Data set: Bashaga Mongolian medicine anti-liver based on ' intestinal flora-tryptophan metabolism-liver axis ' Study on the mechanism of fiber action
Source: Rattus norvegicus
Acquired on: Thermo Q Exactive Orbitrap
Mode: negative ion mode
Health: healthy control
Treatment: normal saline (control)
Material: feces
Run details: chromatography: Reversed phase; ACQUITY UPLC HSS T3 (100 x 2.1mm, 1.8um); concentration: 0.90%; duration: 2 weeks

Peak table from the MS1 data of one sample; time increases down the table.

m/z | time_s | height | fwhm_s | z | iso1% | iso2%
319.0403 | 268 | 2.3e5 | 9 | - | - | -
861.2453 | 268 | 2.1e5 | 9 | 1 | 39 | -
488.2773 | 268 | 1.8e5 | 11 | - | - | -
399.2368 | 268 | 1.7e5 | 19 | 1 | 29 | -
535.2732 | 268 | 1.3e5 | 13 | - | - | -
515.3018 | 268 | 7.8e4 | 17 | - | - | -
481.2794 | 268 | 6.1e4 | 15 | - | - | -
248.9216 | 268 | 5.6e4 | 13 | - | - | -
339.1271 | 270 | 2.9e5 | 9 | - | - | -
473.2913 | 270 | 2.7e5 | 13 | 1 | 30 | 25
354.0095 | 270 | 2.2e5 | 9 | - | - | -
685.2541 | 270 | 1.8e5 | 11 | - | - | -
356.0063 | 270 | 1.5e5 | 9 | - | - | -
394.2444 | 270 | 1.3e5 | 9 | - | - | -
385.1682 | 270 | 9.6e4 | 19 | - | - | -
431.1735 | 270 | 9.5e4 | 13 | - | - | -
478.3255 | 270 | 7.2e4 | 52 | - | - | -
559.3484 | 270 | 6.7e4 | 24 | - | - | -
416.2267 | 270 | 6.5e4 | 13 | - | - | -
511.2730 | 270 | 6.2e4 | 19 | - | - | -
395.2075 | 270 | 6.1e4 | 28 | - | - | -
565.2835 | 270 | 6.0e4 | 26 | - | - | -
543.3147 | 270 | 5.9e4 | 17 | - | - | -
326.2055 | 270 | 5.4e4 | 39 | - | - | -
513.2887 | 270 | 5.3e4 | 22 | - | - | -
165.0547 | 270 | 5.2e4 | 13 | - | - | -
307.1550 | 270 | 4.9e4 | 6 | - | - | -
216.8841 | 270 | 4.5e4 | 22 | - | - | -
526.3209 | 273 | 4.6e5 | 9 | 1 | 48 | -
299.1864 | 273 | 4.0e5 | 9 | - | - | -
379.2128 | 273 | 2.1e5 | 9 | - | - | -
221.0814 | 273 | 1.8e5 | 9 | - | - | -
385.1327 | 273 | 1.6e5 | 9 | - | - | -
393.2649 | 273 | 9.6e4 | 11 | - | - | -
451.2163 | 273 | 9.2e4 | 7 | - | - | -
177.0913 | 273 | 8.5e4 | 13 | - | - | -
483.2059 | 273 | 4.7e4 | 17 | - | - | -
552.3185 | 275 | 2.4e5 | 9 | - | - | -
286.6222 | 275 | 1.2e5 | 20 | - | - | -
551.3033 | 275 | 1.2e5 | 11 | - | - | -
324.1898 | 275 | 9.0e4 | 17 | - | - | -
509.3483 | 275 | 8.6e4 | 80 | - | - | -
315.2179 | 275 | 5.8e4 | 13 | - | - | -
467.2107 | 275 | 5.6e4 | 17 | - | - | -
515.3225 | 275 | 5.5e4 | 9 | - | - | -
354.2366 | 275 | 4.0e4 | 17 | - | - | -
333.1714 | 275 | 3.7e4 | 13 | - | - | -
407.2440 | 275 | 3.6e4 | 30 | - | - | -
279.7966 | 277 | 1.9e5 | 72 | - | - | -
553.2103 | 277 | 1.6e5 | 9 | - | - | -
475.2688 | 277 | 1.5e5 | 15 | - | - | -
415.2341 | 277 | 1.3e5 | 11 | - | - | -
855.4735 | 277 | 1.1e5 | 13 | - | - | -
397.2598 | 277 | 6.3e4 | 17 | - | - | -
567.3535 | 277 | 5.7e4 | 20 | - | - | -
394.2320 | 277 | 5.0e4 | 15 | - | - | -
557.3114 | 277 | 3.9e4 | 20 | - | - | -
483.2958 | 277 | 3.8e4 | 20 | - | - | -
316.1349 | 277 | 3.5e4 | 11 | - | - | -
293.1396 | 279 | 3.9e5 | 9 | - | - | -
280.6217 | 279 | 2.1e5 | 20 | 2 | 38 | -
279.1602 | 279 | 2.0e5 | 11 | - | - | -
539.3037 | 279 | 1.6e5 | 30 | 1 | 50 | -
281.1760 | 279 | 5.7e4 | 17 | - | - | -
795.4531 | 281 | 2.2e5 | 9 | - | - | -
337.2022 | 281 | 1.5e5 | 28 | - | - | -
335.1867 | 281 | 7.4e4 | 22 | - | - | -
309.1709 | 281 | 6.5e4 | 13 | - | - | -
253.1444 | 284 | 3.9e5 | 32 | 1 | 16 | -
333.2073 | 284 | 3.8e5 | 11 | - | - | -
323.1536 | 284 | 2.8e5 | 9 | - | - | -
399.1844 | 284 | 2.7e5 | 13 | 1 | 21 | -
209.9485 | 284 | 2.5e5 | 70 | 1 | 17 | -
241.1444 | 284 | 1.9e5 | 13 | - | - | -
285.2072 | 284 | 1.7e5 | 9 | - | - | -
331.1555 | 284 | 1.1e5 | 9 | - | - | -
361.2388 | 284 | 1.0e5 | 7 | - | - | -
299.1323 | 284 | 8.5e4 | 9 | - | - | -
611.3444 | 284 | 8.4e4 | 24 | 1 | 38 | -
381.2647 | 284 | 6.6e4 | 17 | - | - | -
339.2176 | 284 | 6.4e4 | 28 | - | - | -
513.3073 | 284 | 6.0e4 | 13 | - | - | -
433.2961 | 284 | 4.8e4 | 24 | - | - | -
287.7467 | 284 | 4.7e4 | 41 | - | - | -
596.3226 | 284 | 4.4e4 | 9 | - | - | -
541.2830 | 284 | 4.2e4 | 20 | - | - | -
289.7438 | 284 | 4.1e4 | 35 | - | - | -
217.8652 | 284 | 3.8e4 | 26 | - | - | -
249.8918 | 284 | 3.1e4 | 24 | - | - | -
471.2760 | 286 | 9.9e4 | 13 | - | - | -
249.8487 | 286 | 9.8e4 | 35 | - | - | -
263.1290 | 286 | 8.9e4 | 7 | - | - | -
479.3382 | 286 | 7.8e4 | 72 | 1 | 41 | -
498.2508 | 286 | 7.7e4 | 13 | - | - | -
125.8720 | 286 | 7.7e4 | 33 | - | - | -
207.8362 | 286 | 7.3e4 | 50 | - | - | -
307.1917 | 286 | 6.0e4 | 15 | - | - | -
229.1806 | 286 | 5.2e4 | 20 | - | - | -
196.8107 | 286 | 4.7e4 | 65 | - | - | -
157.8620 | 286 | 4.3e4 | 31 | - | - | -
